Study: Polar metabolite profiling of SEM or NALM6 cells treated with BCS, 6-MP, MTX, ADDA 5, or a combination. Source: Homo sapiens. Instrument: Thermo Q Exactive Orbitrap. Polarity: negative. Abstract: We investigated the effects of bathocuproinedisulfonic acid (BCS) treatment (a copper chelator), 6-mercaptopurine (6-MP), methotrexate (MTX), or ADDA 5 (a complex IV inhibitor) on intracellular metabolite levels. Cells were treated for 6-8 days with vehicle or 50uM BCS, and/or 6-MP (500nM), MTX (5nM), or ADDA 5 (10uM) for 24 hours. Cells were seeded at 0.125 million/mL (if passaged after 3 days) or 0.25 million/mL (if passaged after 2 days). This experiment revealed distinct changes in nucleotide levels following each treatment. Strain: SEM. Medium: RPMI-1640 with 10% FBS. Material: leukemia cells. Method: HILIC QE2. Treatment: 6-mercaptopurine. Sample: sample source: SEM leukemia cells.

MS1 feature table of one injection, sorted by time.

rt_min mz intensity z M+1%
6.40 378.970 2.8e5 - -
6.40 427.054 2.2e5 - -
6.40 641.946 2.1e5 - -
6.40 593.980 1.8e5 - -
6.40 145.016 2.0e6 - -
6.40 226.997 1.7e6 - -
6.40 383.047 1.3e6 - -
6.40 106.997 1.1e6 - -
6.40 228.994 4.6e5 - -
6.40 401.058 3.1e5 - -
6.40 337.042 2.6e5 - -
6.43 109.042 1.9e6 - -
6.43 184.962 4.6e5 - -
6.43 154.059 3.3e5 - -
6.43 178.993 3.3e5 - -
6.43 260.987 3.3e5 - -
6.43 94.996 2.5e5 - -
6.43 171.989 2.2e5 - -
6.43 319.003 2.1e5 - -
6.43 139.053 2.1e5 - -
6.43 153.032 1.9e5 - -
6.43 123.022 1.9e5 - -
6.43 125.037 1.9e5 - -
6.47 276.988 2.1e6 - -
6.47 426.938 1.5e6 - -
6.47 274.000 1.5e6 - -
6.47 394.992 1.3e6 - -
6.47 277.944 8.9e5 - -
6.47 336.020 5.4e5 - -
6.47 625.951 4.6e5 - -
6.47 321.001 3.8e5 - -
6.47 410.960 2.4e5 - -
6.47 261.949 2.1e5 - -
6.50 226.997 1.1e6 - -
6.50 106.997 8.9e5 - -
6.50 383.047 8.3e5 - -
6.50 537.009 4.6e5 - -
6.50 153.991 3.0e5 - -
6.50 200.998 1.9e5 - -
6.52 155.994 2.0e6 - -
6.52 726.996 1.3e6 - -
6.52 394.944 1.3e6 - -
6.52 121.001 8.5e5 - -
6.52 246.024 8.4e5 - -
6.52 390.037 7.8e5 - -
6.52 126.987 6.9e5 - -
6.52 139.007 6.0e5 - -
6.52 379.978 5.6e5 - -
6.52 261.010 4.8e5 - -
6.52 261.996 3.8e5 - -
6.52 316.040 3.4e5 - -
6.52 87.885 3.2e5 - -
6.52 262.989 2.6e5 - -
6.52 364.062 2.1e5 - -
6.52 199.992 2.0e5 - -
6.52 151.995 2.0e5 - -
6.52 126.021 1.9e5 - -
6.52 203.995 1.8e5 - -
6.52 395.994 1.8e5 - -
6.52 151.053 1.7e5 - -
6.54 555.021 9.6e5 - -
6.57 272.002 1.3e6 - -
6.57 233.031 1.1e6 - -
6.57 91.030 9.8e5 - -
6.57 82.030 2.4e5 - -
6.60 83.025 1.6e6 - -
6.60 274.000 1.6e6 - -
6.60 273.976 1.2e6 - -
6.60 303.975 9.9e5 1 13
6.60 245.972 7.6e5 1 9
6.60 232.974 6.6e5 - -
6.60 261.981 4.7e5 - -
6.60 233.982 4.0e5 - -
6.60 131.038 3.3e5 - -
6.60 159.069 2.7e5 - -
6.60 241.021 2.3e5 - -
6.60 119.027 2.2e5 - -
6.60 175.064 2.1e5 - -
6.60 257.870 2.0e5 - -
6.60 147.069 1.7e5 - -
6.62 397.963 1.5e6 - -
6.62 330.047 2.5e5 - -
6.62 363.037 2.0e5 - -
6.62 443.095 2.0e5 - -
6.62 196.980 5.8e5 - -
6.64 275.979 1.0e6 - -
6.64 260.981 6.3e5 - -
6.64 260.987 3.5e5 - -
6.65 260.993 2.3e6 - -
6.65 112.990 7.9e5 - -
6.65 122.037 3.8e5 - -
6.65 95.025 3.7e5 - -
6.65 106.997 3.2e5 - -
6.65 115.005 2.0e5 - -
6.67 726.995 1.7e6 1 31
6.67 246.023 9.9e5 1 15
6.67 555.021 9.6e5 - -
6.67 187.023 9.5e5 - -
6.67 255.233 4.8e5 - -
6.67 812.922 3.0e5 - -
6.67 383.047 2.1e5 - -
6.67 793.941 1.9e5 - -
6.67 163.026 1.7e5 - -
6.72 272.002 7.2e5 - -
6.72 233.031 6.5e5 - -
6.72 116.027 1.8e5 - -
6.75 138.003 2.3e6 - -
6.75 246.024 5.0e5 - -
6.75 379.979 2.4e5 - -
6.75 316.040 2.0e5 - -
6.75 226.997 2.0e5 - -
6.79 555.022 1.2e6 1 24
6.79 436.046 3.2e5 - -
6.79 384.975 2.0e5 - -
6.82 272.002 3.8e5 - -
6.86 283.264 4.3e5 1 18
6.87 726.996 2.3e6 1 31
6.87 217.021 2.2e6 1 10
6.87 138.987 2.1e6 - -
6.87 276.987 1.9e6 1 11
6.87 363.997 1.4e6 - -
6.87 260.993 1.4e6 - -
6.87 391.034 1.2e6 1 17
6.87 143.000 1.1e6 1 5
6.87 351.012 1.1e6 1 16
6.87 124.000 9.6e5 1 9
6.87 409.044 7.0e5 - -
6.87 426.938 6.7e5 - -
6.87 187.023 6.6e5 1 9
6.87 812.924 6.4e5 - -
6.87 126.987 5.4e5 - -
6.87 586.993 5.2e5 - -
6.87 255.233 5.1e5 - -
6.87 121.001 4.7e5 1 13
6.87 274.000 4.3e5 1 19
6.87 780.952 4.2e5 - -
6.87 277.944 4.1e5 - -
6.87 303.975 3.8e5 - -
6.87 245.972 3.6e5 - -
6.87 416.947 3.6e5 1 15
6.87 390.037 3.4e5 - -
6.87 261.010 3.3e5 - -
6.87 382.966 2.5e5 - -
6.87 157.125 2.4e5 - -
6.87 131.038 2.3e5 - -
6.87 148.053 2.2e5 - -
6.87 410.960 2.0e5 - -
6.87 118.043 1.9e5 - -
6.87 123.016 1.8e5 - -
6.87 200.018 1.8e5 - -
6.87 230.991 1.8e5 - -
6.87 154.964 1.8e5 - -
6.87 280.057 1.8e5 - -
6.87 199.023 1.8e5 - -
6.87 192.031 1.7e5 - -
6.90 145.053 1.8e5 - -
6.92 233.031 6.4e5 - -
6.92 226.997 3.6e5 - -
6.92 383.047 2.5e5 - -
6.97 350.976 5.7e5 - -
6.97 233.031 5.3e5 - -
6.99 228.013 1.9e6 - -
6.99 276.988 1.8e6 - -
6.99 269.039 1.6e6 - -
6.99 391.033 1.1e6 - -
6.99 246.024 7.4e5 - -
6.99 245.972 3.8e5 - -
6.99 416.948 3.4e5 - -
6.99 390.037 3.1e5 - -
6.99 198.015 2.8e5 - -
6.99 280.058 2.2e5 - -
6.99 384.975 1.7e5 - -
6.99 410.960 1.7e5 - -
7.02 99.009 2.2e6 - -
7.02 111.010 2.0e6 - -
7.02 226.997 1.9e6 - -
7.02 145.016 1.8e6 - -
7.02 229.987 1.7e6 1 14
7.02 152.990 1.5e6 - -
7.02 233.031 1.4e6 - -
7.02 143.000 1.1e6 1 7
7.02 365.037 9.8e5 - -
7.02 555.022 8.7e5 - -
7.02 109.042 8.5e5 - -
7.02 383.047 8.0e5 - -
7.02 124.000 7.8e5 - -
7.02 112.990 7.7e5 - -
7.02 106.997 7.7e5 - -
7.02 110.993 7.6e5 - -
7.02 83.025 7.3e5 - -
7.02 337.042 7.2e5 1 11
7.02 228.994 6.6e5 - -
7.02 355.053 6.2e5 - -
7.02 209.031 5.9e5 - -
7.02 380.986 5.8e5 - -
7.02 303.975 4.2e5 - -
7.02 132.058 4.1e5 - -
7.02 275.980 3.7e5 - -
7.02 366.987 3.7e5 - -
7.02 122.037 3.5e5 - -
7.02 273.977 3.5e5 1 24
7.02 134.037 3.2e5 - -
7.02 148.053 2.7e5 - -
7.02 130.042 2.5e5 - -
7.02 145.053 2.5e5 - -
7.02 316.040 2.4e5 1 14
7.02 120.058 2.4e5 - -
7.02 121.042 2.3e5 - -
7.02 321.985 2.2e5 - -
7.02 232.974 2.2e5 - -
7.02 261.981 2.1e5 - -
7.02 124.053 1.9e5 - -
7.02 398.967 1.9e5 - -
7.02 159.069 1.8e5 - -
7.02 200.018 1.8e5 - -
7.02 118.043 1.7e5 - -
7.02 123.010 1.7e5 - -
7.04 122.087 5.9e5 - -
7.04 394.945 5.1e5 - -
7.04 116.073 5.0e5 - -
7.07 105.020 4.7e5 - -
7.07 110.026 3.0e5 - -
7.07 272.002 3.0e5 - -
7.07 88.004 2.2e5 - -
7.07 207.052 1.8e5 - -
7.09 260.993 1.8e6 1 12
7.09 426.938 7.9e5 - -
7.09 273.977 7.6e5 - -
7.09 274.000 7.1e5 - -
7.09 586.994 7.0e5 - -
7.09 303.975 6.9e5 1 13
7.09 275.980 6.5e5 - -
7.09 625.951 4.0e5 - -
7.09 261.981 3.2e5 - -
7.09 277.944 2.9e5 - -
7.09 395.173 2.6e5 - -
7.09 410.960 2.5e5 - -
7.09 233.982 2.2e5 - -
7.09 230.991 2.1e5 - -
7.09 398.957 2.0e5 - -
7.11 245.972 4.4e5 - -
7.11 330.047 3.4e5 - -
7.11 641.946 2.7e5 - -
7.12 276.988 1.5e6 1 7
7.14 138.003 2.3e6 - -
7.14 245.016 1.9e6 - -
7.14 217.021 1.1e6 - -
7.14 382.966 8.7e5 1 16
7.14 355.052 6.9e5 1 19
7.14 246.024 5.7e5 - -
7.14 537.010 2.6e5 - -
7.14 295.885 2.1e5 - -
7.14 390.050 1.9e5 - -
7.14 297.883 1.8e5 - -
7.14 458.903 1.8e5 - -
7.14 307.048 1.8e5 - -
7.19 283.264 3.8e5 - -
7.19 323.062 1.0e6 1 12
7.19 255.233 5.1e5 - -
7.19 120.071 3.9e5 - -
7.19 201.027 3.8e5 - -
7.19 213.089 2.6e5 - -
7.19 269.078 2.3e5 - -
7.21 335.044 2.1e5 - -
7.22 75.009 2.3e6 - -
7.24 159.012 1.4e6 - -
7.24 121.001 1.1e6 - -
7.24 119.036 1.0e6 - -
7.24 247.027 7.3e5 1 7
7.24 363.038 6.7e5 1 14
7.24 291.008 4.3e5 1 29
7.24 366.996 4.2e5 - -
7.24 367.990 3.4e5 - -
7.24 158.015 3.0e5 - -
7.24 378.988 2.6e5 - -
7.24 203.038 2.2e5 - -
7.24 465.070 2.2e5 - -
7.24 235.046 2.1e5 - -
7.24 362.042 1.8e5 - -
7.26 452.041 4.2e5 1 20
7.26 439.046 3.5e5 1 21
7.26 313.104 1.9e5 - -
7.26 364.967 1.7e5 - -
7.27 106.042 5.8e5 - -
7.29 111.010 2.5e6 - -
7.29 165.068 2.1e6 1 8
7.29 114.057 2.0e6 - -
7.29 231.051 1.7e6 1 11
7.29 153.068 1.5e6 1 8
7.29 335.062 1.2e6 1 14
7.29 128.037 1.2e6 - -
7.29 321.001 1.2e6 - -
7.29 146.047 9.7e5 - -
7.29 151.053 8.9e5 - -
7.29 165.998 8.5e5 - -
7.29 123.058 6.9e5 - -
7.29 207.052 6.1e5 - -
7.29 247.046 4.3e5 1 10
7.29 274.057 4.3e5 - -
7.29 217.036 4.2e5 - -
7.29 273.073 4.0e5 1 10
7.29 155.048 3.6e5 - -
7.29 169.063 3.3e5 - -
7.29 256.047 3.1e5 - -
7.29 187.026 3.0e5 - -
7.29 150.069 2.5e5 - -
7.29 333.047 2.3e5 - -
7.29 133.042 2.2e5 - -
7.29 377.054 2.2e5 - -
7.29 139.053 2.1e5 - -
7.29 271.057 2.1e5 - -
7.29 291.036 1.8e5 - -
7.29 189.041 1.8e5 - -
7.31 385.089 2.8e5 1 17
7.31 519.967 1.7e5 - -
7.32 274.000 2.3e6 - -
7.32 142.016 8.1e5 - -
7.32 135.058 4.7e5 - -
7.32 140.000 4.6e5 - -
7.32 183.078 2.7e5 - -
7.32 199.026 2.7e5 - -
7.32 201.982 2.2e5 - -
7.32 124.005 2.1e5 - -
7.34 161.010 1.3e6 - -
7.34 130.016 2.3e5 - -
7.39 333.019 1.7e6 1 16
7.39 518.963 7.9e5 - -
7.39 289.029 2.3e6 1 15
7.39 431.095 2.2e6 1 18
7.39 275.997 1.5e6 1 11
7.39 304.068 1.2e6 1 12
7.39 265.057 9.7e5 - -
7.39 493.065 9.4e5 1 23
7.39 322.003 8.9e5 1 13
7.39 245.039 8.7e5 1 14
7.39 586.993 8.3e5 1 25
7.39 298.003 7.2e5 1 13
7.39 351.012 6.7e5 - -
7.39 275.021 5.7e5 - -
7.39 255.063 5.4e5 - -
7.39 409.044 5.2e5 - -
7.39 241.021 5.1e5 - -
7.39 125.026 4.6e5 - -
7.39 303.036 4.4e5 - -
7.39 152.997 3.8e5 - -
7.39 275.004 3.8e5 - -
7.39 593.960 3.7e5 - -
7.39 273.062 3.6e5 - -
7.39 342.095 3.5e5 - -
7.39 302.052 3.4e5 - -
7.39 361.023 3.4e5 - -
7.39 336.020 3.3e5 - -
7.39 485.078 3.2e5 - -
7.39 405.029 3.0e5 - -
7.39 287.041 3.0e5 - -
7.39 279.016 2.4e5 - -
7.39 492.068 2.2e5 - -
7.39 303.084 2.2e5 - -
7.39 367.007 2.1e5 - -
7.39 244.047 2.0e5 - -
7.39 413.084 2.0e5 - -
7.39 292.068 2.0e5 - -
7.39 287.058 1.9e5 - -
7.39 305.051 1.8e5 - -
7.39 245.078 1.8e5 - -
7.39 317.052 1.7e5 - -
7.39 436.046 1.7e5 - -
7.39 245.030 1.7e5 - -
7.42 141.021 2.4e6 - -
7.42 275.980 2.1e6 - -
7.42 273.977 2.0e6 1 13
7.42 303.975 1.7e6 1 16
7.42 130.024 1.7e6 - -
7.42 276.988 1.7e6 - -
7.42 260.993 1.3e6 1 12
7.42 124.000 1.2e6 1 6
7.42 228.013 1.1e6 - -
7.42 232.974 1.0e6 - -
7.42 261.981 9.6e5 - -
7.42 233.031 9.0e5 - -
7.42 205.987 8.4e5 - -
7.42 242.029 7.9e5 - -
7.42 233.982 7.6e5 - -
7.42 175.026 7.4e5 - -
7.42 242.982 6.8e5 - -
7.42 227.005 6.4e5 - -
7.42 350.976 6.2e5 - -
7.42 245.972 5.5e5 - -
7.42 245.982 4.4e5 - -
7.42 168.985 3.8e5 - -
7.42 150.003 3.3e5 - -
7.42 380.986 3.2e5 - -
7.42 154.964 3.1e5 - -
7.42 121.042 2.9e5 - -
7.42 181.063 2.9e5 - -
7.42 228.979 2.7e5 - -
7.42 201.089 2.7e5 - -
7.42 151.982 2.5e5 - -
7.42 320.063 2.5e5 - -
7.42 277.944 2.4e5 - -
